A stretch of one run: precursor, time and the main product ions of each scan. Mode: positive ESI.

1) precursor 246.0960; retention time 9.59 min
124.091|60
202.088|34
218.087|24
230.097|69
231.103|999
232.110|190
244.121|20

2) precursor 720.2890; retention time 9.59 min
148.064|43
160.075|43
261.101|42
355.089|41
385.207|57
414.159|42
415.170|44
427.128|49
430.121|78
461.143|628
462.148|237
462.166|106
560.224|999
561.230|410
605.329|42
613.795|43
620.726|43
679.761|71
689.229|45
689.306|42
714.931|50
720.290|138

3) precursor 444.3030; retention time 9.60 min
89.059|446
89.066|93
121.065|999
122.068|76
133.086|580
134.088|67
147.075|95
165.090|873
166.096|83
177.112|203
177.120|86
209.116|346
233.184|115
233.192|261
234.193|100
277.218|355
278.221|79
315.181|763
316.192|115
333.130|172
413.143|63
427.302|61

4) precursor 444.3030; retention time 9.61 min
89.058|211
89.065|134
121.065|999
122.076|66
133.086|537
147.078|101
147.084|58
148.084|35
165.091|667
165.099|213
166.094|81
177.112|67
209.112|61
209.122|214
233.191|261
271.151|42
277.217|375
278.226|35
315.181|386
316.188|51
333.131|41
414.155|37

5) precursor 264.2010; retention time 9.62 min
84.045|210
109.096|258
121.102|306
123.116|166
135.088|276
135.117|220
138.100|210
140.104|262
144.099|221
159.120|195
182.153|247
194.154|181
195.155|284
207.107|649
208.112|247
221.121|999
222.124|189
222.134|463
234.127|417
235.137|826
236.139|221
249.154|652

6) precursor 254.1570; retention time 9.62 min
88.078|246
145.017|304
161.133|241
171.106|519
172.113|290
172.170|664
185.116|534
185.131|429
196.116|241
198.131|896
210.140|329
211.145|408
212.071|394
224.146|999
225.149|261
238.122|266
238.149|348
238.164|911
239.133|290
239.171|812
240.182|458
254.156|325

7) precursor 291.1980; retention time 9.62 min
81.075|799
118.060|282
119.079|658
123.062|623
127.115|306
135.081|670
147.123|435
149.065|306
159.081|435
163.083|599
180.085|294
180.098|352
184.067|294
210.129|294
222.907|317
234.098|576
248.153|681
250.164|306
259.116|352
261.157|352
273.192|999
278.198|329

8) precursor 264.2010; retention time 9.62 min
93.070|145
97.068|140
97.102|189
107.083|152
109.103|118
109.110|203
135.111|104
175.152|142
207.105|181
219.126|140
220.122|304
221.117|328
221.126|489
222.127|322
223.136|169
234.130|105
235.140|999
236.144|483
248.145|333
248.155|196
249.059|242
249.150|558

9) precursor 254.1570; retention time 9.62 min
119.092|109
125.047|305
128.052|132
145.018|205
158.100|112
170.091|107
171.105|194
172.172|536
182.086|104
185.113|166
185.124|191
185.132|112
196.113|275
198.130|113
224.143|822
225.053|129
225.133|116
238.071|154
238.155|105
238.165|136
239.166|999
240.093|135

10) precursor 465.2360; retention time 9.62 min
86.099|307
149.029|202
153.131|229
160.069|183
213.018|248
243.102|326
243.116|574
255.113|235
257.113|470
258.084|307
259.118|189
265.094|352
273.026|268
287.082|189
309.126|287
343.196|189
365.162|261
376.317|999
386.137|229
392.187|215
447.318|418
458.199|209

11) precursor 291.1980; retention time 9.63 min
91.055|459
105.070|436
109.106|344
122.108|333
131.023|539
144.087|333
201.056|402
203.142|735
210.048|321
218.174|551
220.110|321
233.104|735
245.148|459
251.143|310
260.086|368
273.161|321
273.198|321
274.223|310
275.108|333
276.181|333
277.182|648
291.200|999

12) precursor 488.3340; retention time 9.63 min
89.061|647
121.064|594
121.072|256
122.070|44
133.085|999
147.081|215
148.085|46
149.097|58
165.092|823
166.096|107
177.105|45
177.116|183
191.107|44
209.117|410
233.196|421
234.207|63
277.218|957
278.217|103
315.182|109
359.208|771
360.211|106
471.331|94

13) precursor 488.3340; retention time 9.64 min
89.059|396
89.064|235
121.065|550
121.072|182
133.086|999
147.076|64
147.084|62
149.097|62
165.091|719
177.107|65
177.115|181
209.117|199
209.125|82
233.187|290
233.206|84
271.155|61
277.215|890
278.216|89
278.228|139
359.208|703
360.209|99
471.326|86

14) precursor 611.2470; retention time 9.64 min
117.057|44
145.049|25
145.055|63
152.017|33
160.076|999
161.078|32
172.102|45
243.098|25
275.118|22
438.095|22
520.209|21
520.309|55
547.290|22

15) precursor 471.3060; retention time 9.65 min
87.046|120
89.060|660
91.058|229
119.088|101
121.062|302
121.069|772
133.086|999
147.078|210
165.086|294
165.092|893
191.114|77
209.119|277
233.190|698
257.115|81
263.064|151
271.161|77
277.217|630
278.217|104
292.196|101
390.182|74
410.130|107
471.311|92

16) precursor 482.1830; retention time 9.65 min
90.054|32
130.066|72
160.078|60
243.092|38
244.094|59
245.109|86
246.109|28
246.121|35
247.119|30
257.109|52
261.107|28
271.088|176
272.093|377
273.102|999
274.107|196
289.110|49
303.112|44
304.120|566
305.120|31
305.134|64
335.136|73
335.152|31

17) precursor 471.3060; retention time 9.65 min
89.059|286
89.065|163
93.071|80
121.065|999
122.066|106
130.066|133
133.086|548
135.082|125
135.118|115
147.076|126
165.091|604
166.099|58
177.108|58
207.144|61
209.117|124
233.191|379
233.208|56
252.163|64
277.218|488
278.222|184
360.220|65
390.202|91

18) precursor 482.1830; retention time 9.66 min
130.068|31
160.077|58
161.077|30
243.091|48
244.102|85
245.110|57
246.120|31
257.110|55
262.116|25
269.115|28
271.087|116
272.097|323
273.101|999
274.108|217
275.116|32
304.121|549
305.121|62
335.138|35
400.669|23

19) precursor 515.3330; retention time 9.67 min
89.057|309
89.066|349
121.065|411
122.073|83
132.040|59
133.086|696
133.097|119
147.079|168
147.087|157
165.091|536
177.103|65
177.113|76
177.129|94
209.116|97
210.130|119
233.181|200
233.191|706
277.217|999
278.224|84
354.150|181
484.216|74
485.220|82

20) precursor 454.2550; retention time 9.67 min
151.109|660
160.072|812
194.105|558
210.074|558
249.104|592
270.116|558
308.161|542
326.213|592
336.123|999
409.149|999
412.184|694

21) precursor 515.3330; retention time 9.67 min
89.062|877
121.035|91
121.065|999
133.087|993
134.091|87
147.074|109
147.082|284
149.093|104
165.091|626
177.117|354
209.117|219
233.187|713
233.198|430
234.204|126
245.112|85
275.239|94
277.216|990
277.233|284
278.215|101
354.153|120
403.240|151
484.220|172

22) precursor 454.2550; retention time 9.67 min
73.028|487
114.041|812
128.049|524
250.199|749
331.190|500
356.202|487
372.167|999
372.182|769
414.796|500
425.127|612

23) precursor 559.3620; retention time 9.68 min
87.047|62
89.058|218
89.065|306
121.064|345
121.074|129
130.069|99
133.087|999
135.083|122
147.083|144
149.102|112
165.094|224
167.105|71
177.112|135
177.123|86
209.124|114
233.186|206
233.199|116
259.202|80
277.216|722
278.219|237
321.244|87
559.356|113

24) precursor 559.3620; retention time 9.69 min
87.047|78
89.062|479
121.065|358
121.071|100
133.085|891
133.095|381
134.090|64
134.102|77
147.081|220
163.114|85
165.093|431
177.123|181
193.127|75
209.117|182
233.188|727
233.203|196
259.216|106
277.216|999
278.219|140
292.194|127
447.256|94
559.368|123

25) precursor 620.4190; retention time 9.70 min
89.060|313
121.065|87
131.071|74
133.086|999
147.083|51
165.091|212
177.112|424
209.115|56
209.124|60
221.136|58
221.145|60
233.191|235
234.192|58
255.162|49
277.217|996
278.223|154
303.231|53
321.242|181
322.246|48
491.285|175
603.412|599
604.417|207

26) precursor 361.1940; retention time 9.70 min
68.998|24
111.008|301
129.018|999
130.021|34
139.003|163
185.077|47
185.087|46

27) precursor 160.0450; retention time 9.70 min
75.023|23
89.035|43
89.040|111
89.046|77
90.048|290
91.053|26
101.038|42
101.043|35
102.039|49
102.046|102
102.053|73
103.049|26
115.057|64
117.058|999
118.062|45
128.050|117
129.051|75
129.059|146
130.065|34
144.048|45
145.048|49
145.058|52

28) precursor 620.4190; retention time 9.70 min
87.044|42
89.060|310
131.074|120
133.086|999
165.091|118
175.100|51
177.113|373
191.108|46
209.116|87
221.137|81
233.190|214
233.200|50
255.162|49
259.207|60
265.165|41
277.216|859
278.220|143
321.245|202
491.286|190
492.285|49
603.410|520
604.414|218

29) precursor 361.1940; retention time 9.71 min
111.008|227
129.018|999
130.025|31
139.004|122
185.080|54

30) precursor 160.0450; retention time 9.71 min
76.033|24
89.039|203
90.043|38
90.050|151
101.037|44
102.046|179
103.049|55
105.071|39
115.057|43
116.047|45
117.058|999
118.059|37
119.092|22
128.048|183
128.063|27
129.055|119
129.063|111
130.061|39
144.040|21
144.045|37
145.047|87
145.057|44

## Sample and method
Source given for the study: cover crops
Preparation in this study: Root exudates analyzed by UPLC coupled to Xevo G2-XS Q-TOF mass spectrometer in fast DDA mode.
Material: root exudate
Project: CoverCrop RootExudates LCMS/MS DDA
Tags: cover crops
Accession: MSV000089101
